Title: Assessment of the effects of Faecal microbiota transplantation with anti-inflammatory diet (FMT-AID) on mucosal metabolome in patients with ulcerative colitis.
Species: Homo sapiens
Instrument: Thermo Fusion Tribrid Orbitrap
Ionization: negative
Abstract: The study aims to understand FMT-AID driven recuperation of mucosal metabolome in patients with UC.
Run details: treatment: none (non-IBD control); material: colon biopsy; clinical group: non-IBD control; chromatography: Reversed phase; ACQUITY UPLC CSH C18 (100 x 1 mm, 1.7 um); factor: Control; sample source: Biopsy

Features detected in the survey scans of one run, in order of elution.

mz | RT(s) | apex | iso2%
598.3083 | 710 | 2.0e4 | -
100.9446 | 710 | 1.8e4 | -
130.9606 | 710 | 1.8e4 | -
369.1743 | 710 | 1.7e4 | -
115.9343 | 710 | 1.7e4 | -
174.9603 | 710 | 1.4e4 | -
325.1483 | 710 | 1.3e4 | -
117.9362 | 710 | 1.2e4 | -
174.9818 | 710 | 1.1e4 | -
213.9638 | 710 | 1.1e4 | -
281.1431 | 710 | 1.1e4 | -
182.0458 | 710 | 9.3e3 | -
160.9768 | 711 | 2.7e4 | -
117.9248 | 711 | 2.0e4 | -
130.9409 | 711 | 1.6e4 | -
391.2622 | 711 | 1.5e4 | -
179.0713 | 711 | 1.1e4 | -
196.9218 | 711 | 1.1e4 | -
280.2364 | 711 | 1.0e4 | -
322.8869 | 713 | 5.6e4 | -
102.9333 | 713 | 3.2e4 | -
407.1875 | 713 | 2.7e4 | -
115.9226 | 713 | 2.5e4 | -
548.2979 | 713 | 1.9e4 | -
100.9220 | 713 | 1.7e4 | -
130.9281 | 713 | 1.7e4 | -
115.9065 | 713 | 1.6e4 | -
353.1795 | 713 | 1.6e4 | -
441.1267 | 713 | 1.3e4 | -
288.9366 | 713 | 1.3e4 | -
196.0108 | 713 | 1.1e4 | -
518.2868 | 713 | 9.6e3 | -
194.9243 | 715 | 7.8e4 | -
379.1562 | 715 | 5.9e4 | -
393.1719 | 715 | 5.0e4 | -
451.3024 | 715 | 4.4e4 | -
148.9187 | 715 | 4.0e4 | -
365.1405 | 715 | 3.0e4 | -
302.6336 | 715 | 2.8e4 | -
130.9469 | 715 | 2.2e4 | -
